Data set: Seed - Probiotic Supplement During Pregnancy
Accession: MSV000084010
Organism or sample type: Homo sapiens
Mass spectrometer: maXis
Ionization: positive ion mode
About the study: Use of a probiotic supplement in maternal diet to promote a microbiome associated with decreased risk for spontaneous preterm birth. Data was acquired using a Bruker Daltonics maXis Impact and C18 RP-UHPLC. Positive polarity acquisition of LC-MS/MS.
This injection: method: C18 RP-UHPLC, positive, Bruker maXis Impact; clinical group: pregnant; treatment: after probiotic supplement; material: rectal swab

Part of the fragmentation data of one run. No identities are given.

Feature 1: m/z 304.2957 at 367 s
dominant (over 50%)	212.2334 / 91.0516 / 304.2947
minor (4 to 15%)	213.2347 / 105.0301 / 163.0722 / 92.0552

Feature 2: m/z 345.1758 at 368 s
dominant (over 50%)	345.1764
major (15 to 50%)	289.1126 / 105.0301 / 233.0504
minor (4 to 15%)	215.0429 / 163.0725 / 290.1196 / 307.0903
trace (up to 4%)	109.0986 / 291.1147 / 97.0978 / 106.0349 / 160.9878 / 158.9938

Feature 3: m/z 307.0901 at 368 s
dominant (over 50%)	105.0309 / 163.0724
major (15 to 50%)	91.0512 / 212.2327 / 213.2363
minor (4 to 15%)	305.2957 / 92.0543 / 164.0772 / 307.0892 / 304.2926 / 107.0817 / 214.2306 / 133.0963

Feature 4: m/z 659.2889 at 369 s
dominant (over 50%)	345.1766
major (15 to 50%)	337.0997
minor (4 to 15%)	346.1776 / 657.3475 / 657.3894 / 338.1033 / 347.1851

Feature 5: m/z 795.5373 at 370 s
dominant (over 50%)	795.5365
trace (up to 4%)	793.4622 / 337.0980 / 265.0911 / 792.4626 / 793.4084 / 792.9651

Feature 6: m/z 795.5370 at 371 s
dominant (over 50%)	795.5363
trace (up to 4%)	792.9575 / 792.4558 / 793.4556 / 407.1779 / 337.1043

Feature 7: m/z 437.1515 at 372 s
dominant (over 50%)	437.1502
major (15 to 50%)	435.2683
minor (4 to 15%)	91.0519 / 189.1585 / 149.0597

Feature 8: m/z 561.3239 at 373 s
dominant (over 50%)	561.3240 / 345.1984
major (15 to 50%)	559.3201 / 559.3671 / 346.2039 / 419.2313 / 505.3090
minor (4 to 15%)	275.1200 / 558.3282 / 337.1013 / 387.2147 / 188.0991 / 445.2552 / 166.0903 / 193.1190 / 545.3163 / 359.2144 / 305.1685

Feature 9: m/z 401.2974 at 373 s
dominant (over 50%)	163.0721 / 399.2589 / 135.1121 / 121.0992 / 149.0554 / 173.1319 / 105.0299
major (15 to 50%)	157.0966 / 83.0824 / 158.1002 / 399.2107

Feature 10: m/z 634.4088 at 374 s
dominant (over 50%)	154.0831 / 454.3465
major (15 to 50%)	142.0831 / 365.1311 / 436.3376 / 172.0935 / 455.3502
minor (4 to 15%)	424.3368 / 155.0857 / 124.0729 / 136.0723 / 437.3389 / 632.3723 / 425.3392

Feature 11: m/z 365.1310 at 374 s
dominant (over 50%)	365.1305
minor (4 to 15%)	105.0313
trace (up to 4%)	163.0720 / 106.0340 / 160.9881 / 178.9981 / 197.0090 / 164.0752 / 161.9921 / 215.0183 / 225.0467

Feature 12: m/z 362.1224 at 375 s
dominant (over 50%)	105.0307
major (15 to 50%)	163.0720 / 160.9878 / 178.9979
minor (4 to 15%)	197.0084 / 106.0341 / 215.0189

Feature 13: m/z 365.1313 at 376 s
dominant (over 50%)	365.1310
minor (4 to 15%)	105.0307
trace (up to 4%)	163.0715 / 178.9984 / 160.9885 / 106.0341 / 197.0099 / 164.0748 / 305.1275 / 161.9918 / 215.0242

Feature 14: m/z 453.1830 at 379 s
dominant (over 50%)	453.1826
minor (4 to 15%)	136.9187 / 369.1555
trace (up to 4%)	333.1375 / 154.9286 / 351.1458 / 331.1471 / 172.9380 / 451.3015 / 273.1059 / 412.1822 / 430.1975 / 370.1566 / 419.1712 / 451.1720 / 352.1450 / 431.2066

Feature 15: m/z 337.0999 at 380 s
dominant (over 50%)	337.0998
major (15 to 50%)	142.9355 / 335.2115
minor (4 to 15%)	147.1146 / 319.1894 / 320.1888 / 123.0753

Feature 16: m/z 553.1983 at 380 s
dominant (over 50%)	553.1979
minor (4 to 15%)	333.0902 / 149.0568 / 106.0472 / 551.3140
trace (up to 4%)	388.2989 / 551.6520 / 334.0929 / 389.3045 / 105.0306 / 370.2900 / 551.5630 / 431.1640 / 193.0803 / 550.3163 / 150.0599 / 233.0752 / 361.1215

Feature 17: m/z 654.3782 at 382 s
dominant (over 50%)	654.3754
minor (4 to 15%)	652.3702 / 652.0355 / 365.1303 / 133.0831 / 652.7053
trace (up to 4%)	89.0570 / 184.0705 / 247.2011 / 177.1084 / 163.0724 / 291.2268 / 144.0753 / 495.2469 / 451.2242 / 147.0784 / 166.0859 / 121.0632

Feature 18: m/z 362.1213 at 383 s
dominant (over 50%)	105.0306
major (15 to 50%)	163.0717 / 160.9875 / 178.9980
minor (4 to 15%)	197.0086 / 243.0941 / 106.0341 / 164.0759 / 215.0184

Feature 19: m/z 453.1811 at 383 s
dominant (over 50%)	453.1812
major (15 to 50%)	331.1469
minor (4 to 15%)	332.1508 / 105.0303 / 163.0712
trace (up to 4%)	249.0372 / 160.9868 / 149.0546 / 285.0821 / 267.0501 / 178.9991 / 273.1052

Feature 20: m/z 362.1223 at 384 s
dominant (over 50%)	105.0310
major (15 to 50%)	163.0721 / 160.9881 / 178.9977
minor (4 to 15%)	197.0089 / 243.0950 / 106.0345 / 164.0758 / 215.0192

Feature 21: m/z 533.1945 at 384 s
dominant (over 50%)	163.0722 / 105.0309 / 503.1317
major (15 to 50%)	362.1226 / 381.0963 / 399.1065 / 504.1354 / 301.1044 / 160.9883
minor (4 to 15%)	521.1424 / 164.0754 / 178.9984 / 149.0565 / 400.1100 / 382.0999 / 106.0346 / 197.0093 / 363.1261

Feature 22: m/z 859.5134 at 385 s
dominant (over 50%)	859.5110
trace (up to 4%)	133.0840 / 857.0062 / 856.5035 / 177.1098 / 857.5096 / 89.0583 / 291.2294 / 247.2037 / 683.4066 / 155.0973 / 124.0788 / 221.1354 / 858.0040

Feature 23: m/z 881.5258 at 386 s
dominant (over 50%)	881.5243
trace (up to 4%)	879.0168 / 878.5143 / 133.0839 / 879.5235 / 705.4182 / 177.1106 / 705.9219 / 89.0587 / 707.2896 / 291.2300 / 247.2032 / 165.0875 / 221.1384 / 706.4169 / 708.2928 / 87.0422

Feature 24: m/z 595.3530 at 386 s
dominant (over 50%)	595.3455
major (15 to 50%)	593.3395 / 593.6734 / 133.0845
minor (4 to 15%)	89.0580 / 163.0737 / 247.2033 / 121.0626 / 124.0794 / 592.4068 / 177.1103 / 407.2023 / 451.2272 / 165.0882 / 102.0659
trace (up to 4%)	417.3359 / 73.0262 / 291.2304

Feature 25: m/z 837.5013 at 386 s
dominant (over 50%)	837.4979
minor (4 to 15%)	834.9914 / 133.0838
trace (up to 4%)	834.4894 / 835.4948 / 177.1097 / 89.0576 / 291.2293 / 247.2039 / 124.0786 / 835.9979 / 121.0629 / 87.0433 / 102.0658 / 221.1347 / 155.0959 / 365.1332

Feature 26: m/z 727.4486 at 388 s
dominant (over 50%)	727.4435
trace (up to 4%)	133.0859 / 724.4357 / 724.9372 / 89.0594 / 177.1127 / 247.2080 / 291.2343 / 121.0646 / 725.4380 / 124.0802 / 165.0916 / 102.0674 / 155.0992 / 147.0807

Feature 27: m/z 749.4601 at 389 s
dominant (over 50%)	749.4568
trace (up to 4%)	133.0860 / 746.4490 / 746.9503 / 89.0596 / 177.1130 / 247.2075 / 747.4520 / 291.2339 / 121.0650 / 124.0807

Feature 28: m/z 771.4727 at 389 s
dominant (over 50%)	771.4700
trace (up to 4%)	133.0859 / 768.4638 / 768.9623 / 177.1121 / 291.2343 / 247.2072 / 89.0595 / 769.4689 / 705.4308 / 124.0807 / 705.9329 / 102.0671 / 121.0650

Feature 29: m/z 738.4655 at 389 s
dominant (over 50%)	705.4293 / 705.9324 / 133.0860
major (15 to 50%)	706.4329 / 451.2345 / 735.4304 / 713.4128 / 247.2075 / 407.2068 / 713.9139 / 89.0596 / 177.1132 / 144.0768 / 495.2619 / 291.2336 / 166.0909 / 735.9324 / 736.4340

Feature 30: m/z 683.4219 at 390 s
dominant (over 50%)	683.4194
trace (up to 4%)	133.0865 / 680.4098 / 680.9124 / 89.0600 / 247.2083 / 177.1134 / 121.0652 / 291.2360 / 681.4152 / 640.3655 / 102.0677 / 124.0811 / 165.0920

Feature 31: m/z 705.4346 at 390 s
dominant (over 50%)	705.4330
trace (up to 4%)	365.1409 / 702.4236 / 133.0866 / 702.9252 / 89.0598 / 177.1134 / 247.2079 / 703.4268 / 291.2352 / 366.1442 / 121.0658 / 124.0817

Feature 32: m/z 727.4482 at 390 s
dominant (over 50%)	727.4464
trace (up to 4%)	133.0863 / 724.4365 / 724.9383 / 177.1129 / 89.0595 / 291.2354 / 247.2079 / 725.4412 / 121.0653 / 124.0810 / 165.0929 / 661.4037

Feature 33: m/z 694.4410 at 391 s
dominant (over 50%)	661.4053 / 661.9070
major (15 to 50%)	133.0864 / 669.3874 / 662.4096 / 451.2364 / 247.2083 / 669.8882 / 691.4087 / 144.0773 / 407.2097 / 89.0598 / 495.2643 / 177.1138 / 291.2351 / 166.0917
minor (4 to 15%)	691.9083 / 690.9132

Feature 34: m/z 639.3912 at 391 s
dominant (over 50%)	639.3895
trace (up to 4%)	636.3810 / 133.0855 / 636.8828 / 89.0598 / 247.2072 / 121.0644 / 177.1127 / 637.3848 / 291.2332 / 165.0916 / 596.3359

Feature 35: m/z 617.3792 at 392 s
dominant (over 50%)	617.3757
trace (up to 4%)	614.3674 / 133.0861 / 614.8683 / 121.0647 / 89.0593 / 247.2071 / 615.3702 / 177.1128 / 165.0913 / 291.2339 / 102.0673 / 574.3207 / 540.0132

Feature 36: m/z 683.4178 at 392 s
dominant (over 50%)	683.4165
trace (up to 4%)	133.0859 / 680.4077 / 680.9104 / 89.0595 / 247.2078 / 177.1122 / 291.2344 / 121.0652 / 681.4110 / 165.0909

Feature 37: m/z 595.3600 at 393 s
dominant (over 50%)	595.3589
trace (up to 4%)	592.3508 / 592.8520 / 133.0854 / 121.0641 / 89.0588 / 593.3530 / 247.2057 / 552.3038 / 177.1125 / 165.0902

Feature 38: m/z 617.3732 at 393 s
dominant (over 50%)	617.3723
trace (up to 4%)	614.3647 / 133.0854 / 540.0093 / 614.8663 / 615.3665 / 89.0589 / 615.0322 / 614.6971 / 121.0637 / 247.2059 / 177.1112 / 477.9930 / 558.0220 / 291.2320

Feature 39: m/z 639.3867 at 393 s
dominant (over 50%)	639.3854
trace (up to 4%)	636.3782 / 133.0851 / 636.8775 / 89.0585 / 177.1112 / 121.0636 / 247.2066 / 637.3791 / 291.2318 / 102.0658 / 165.0902 / 124.0799

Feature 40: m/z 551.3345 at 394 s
dominant (over 50%)	551.3322
trace (up to 4%)	548.3229 / 133.0854 / 548.8266 / 121.0640 / 89.0590 / 549.3275 / 247.2050 / 177.1118 / 508.2782 / 165.0905 / 102.0666

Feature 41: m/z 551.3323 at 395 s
dominant (over 50%)	551.3314
trace (up to 4%)	548.3236 / 548.8250 / 121.0637 / 133.0849 / 89.0582 / 549.3276 / 247.2052 / 177.1124 / 102.0659 / 331.1740 / 147.0809 / 165.0906

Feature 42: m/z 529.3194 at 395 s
dominant (over 50%)	529.3178
trace (up to 4%)	526.3099 / 526.8115 / 121.0638 / 133.0850 / 89.0592 / 527.3137 / 247.2055 / 177.1117 / 466.2468 / 165.0906 / 147.0790 / 271.1496

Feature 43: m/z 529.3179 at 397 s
dominant (over 50%)	529.3170
minor (4 to 15%)	526.6403 / 526.9780
trace (up to 4%)	527.3138 / 526.3093 / 121.0639 / 133.0844 / 526.8102 / 89.0587 / 177.1113 / 527.6461 / 247.2034 / 287.1483 / 466.2433 / 375.1988 / 419.2259 / 233.0765 / 147.0790

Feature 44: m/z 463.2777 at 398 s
dominant (over 50%)	463.2783
major (15 to 50%)	379.1617 / 433.1927 / 415.1826 / 397.1696 / 451.2020
minor (4 to 15%)	416.1868 / 434.1957 / 398.1743 / 380.1602 / 460.2721 / 460.7718 / 461.2860 / 452.2083 / 121.0635 / 435.1926 / 385.1822 / 133.0869

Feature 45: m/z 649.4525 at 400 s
dominant (over 50%)	649.4520
major (15 to 50%)	646.3917 / 646.8940
minor (4 to 15%)	647.3950
trace (up to 4%)	647.8967 / 337.1042

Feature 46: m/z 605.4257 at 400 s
dominant (over 50%)	605.4257
minor (4 to 15%)	602.3657 / 602.8656
trace (up to 4%)	603.3661 / 603.8693 / 133.0849

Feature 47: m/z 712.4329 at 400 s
dominant (over 50%)	712.4320
trace (up to 4%)	133.0848 / 709.5021 / 353.1990 / 335.1895 / 529.3187 / 709.4338 / 177.1110 / 261.2198 / 710.4517 / 371.2148 / 89.0591 / 709.9230 / 529.8184 / 675.3980 / 305.2453 / 121.0635 / 124.0804

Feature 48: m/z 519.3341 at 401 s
dominant (over 50%)	517.3726
major (15 to 50%)	519.3331

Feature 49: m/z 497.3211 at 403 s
dominant (over 50%)	497.3202
trace (up to 4%)	494.3121 / 133.0857 / 89.0586 / 495.3089 / 494.8153 / 415.1858 / 379.1611 / 433.1935 / 177.1120 / 397.1742 / 477.2949 / 233.0679

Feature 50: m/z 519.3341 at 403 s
dominant (over 50%)	519.3336 / 517.3727

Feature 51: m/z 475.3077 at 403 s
dominant (over 50%)	473.3464 / 475.3066

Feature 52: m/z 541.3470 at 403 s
dominant (over 50%)	541.3466
trace (up to 4%)	538.3372 / 133.0852 / 539.3427 / 538.8384 / 89.0592

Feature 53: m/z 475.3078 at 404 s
dominant (over 50%)	475.3067 / 473.3460
minor (4 to 15%)	472.2990

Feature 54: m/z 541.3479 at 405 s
dominant (over 50%)	541.3466
trace (up to 4%)	538.3395 / 538.8417 / 133.0848 / 89.0586 / 539.3482 / 177.1113

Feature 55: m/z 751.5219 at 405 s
dominant (over 50%)	751.5218
trace (up to 4%)	749.5033

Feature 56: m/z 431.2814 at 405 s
dominant (over 50%)	429.3200
major (15 to 50%)	431.2805
minor (4 to 15%)	428.7726 / 428.2730

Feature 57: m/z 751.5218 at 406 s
dominant (over 50%)	751.5214
trace (up to 4%)	749.5062

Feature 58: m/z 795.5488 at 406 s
dominant (over 50%)	795.5482
trace (up to 4%)	793.5325

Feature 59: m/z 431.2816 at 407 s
dominant (over 50%)	429.3196 / 431.2799
minor (4 to 15%)	428.2703 / 428.7735 / 133.0853 / 89.0585

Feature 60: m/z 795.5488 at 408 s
dominant (over 50%)	795.5483

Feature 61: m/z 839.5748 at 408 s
dominant (over 50%)	839.5749

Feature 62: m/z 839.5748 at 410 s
dominant (over 50%)	839.5746
trace (up to 4%)	837.5605

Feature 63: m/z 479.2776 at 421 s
dominant (over 50%)	219.0052
major (15 to 50%)	136.9988 / 477.3190 / 476.3130 / 191.0098
minor (4 to 15%)	200.9939 / 220.0072 / 293.0791 / 237.0145 / 359.1872 / 193.0609 / 133.0838 / 283.1739 / 275.0648

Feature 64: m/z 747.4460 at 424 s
dominant (over 50%)	445.2334
major (15 to 50%)	446.2372
minor (4 to 15%)	389.1720 / 447.2402

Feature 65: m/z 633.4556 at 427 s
dominant (over 50%)	633.4561
trace (up to 4%)	631.4338 / 575.4136

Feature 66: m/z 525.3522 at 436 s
dominant (over 50%)	525.3508
minor (4 to 15%)	133.0845
trace (up to 4%)	89.0582 / 523.3295 / 177.1129 / 183.2086 / 522.3421 / 209.1159 / 167.1074 / 239.1479 / 327.2019 / 509.4013

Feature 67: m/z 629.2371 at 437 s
dominant (over 50%)	629.2361
major (15 to 50%)	261.1092 / 409.1257
minor (4 to 15%)	507.2004 / 626.3373 / 410.1295 / 262.1150
trace (up to 4%)	508.2003 / 243.0970 / 626.0059 / 138.0910 / 627.3903 / 189.0150 / 287.0890 / 627.4310

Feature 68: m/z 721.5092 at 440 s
dominant (over 50%)	721.5093
trace (up to 4%)	719.4463 / 719.4854 / 407.1844 / 718.4768 / 719.7309 / 337.1013 / 717.9637

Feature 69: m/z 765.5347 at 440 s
dominant (over 50%)	765.5369
major (15 to 50%)	337.1046
minor (4 to 15%)	449.2498 / 763.5274 / 763.4512 / 338.1061
trace (up to 4%)	355.2792 / 761.9633 / 762.5038 / 479.2634 / 531.2563 / 369.3168

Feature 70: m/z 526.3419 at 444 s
dominant (over 50%)	524.3438
major (15 to 50%)	526.3408 / 375.1719
minor (4 to 15%)	431.2349 / 319.1121 / 376.1719

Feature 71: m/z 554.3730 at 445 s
dominant (over 50%)	554.3726
trace (up to 4%)	551.3726 / 510.2846 / 511.2893 / 552.3072 / 552.3525 / 552.3914 / 551.6387

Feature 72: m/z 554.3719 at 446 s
dominant (over 50%)	554.3716
trace (up to 4%)	551.3581 / 510.2775 / 552.3654 / 389.2512 / 213.1141

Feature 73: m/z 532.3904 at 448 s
dominant (over 50%)	529.3709 / 532.3825
major (15 to 50%)	530.3732 / 495.3470 / 117.0907 / 87.0439 / 529.3218 / 477.3330 / 108.0834
minor (4 to 15%)	99.0791 / 115.0727 / 496.3364 / 234.1187 / 493.3327 / 235.1284

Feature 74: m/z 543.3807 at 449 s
dominant (over 50%)	447.2935 / 389.2483 / 505.3337 / 117.0901 / 175.1304 / 331.2054
major (15 to 50%)	371.2396 / 313.2042 / 541.3580 / 541.4064 / 543.3787 / 233.1733 / 337.1039 / 506.3402 / 149.0576 / 540.3528 / 390.2567 / 541.3038
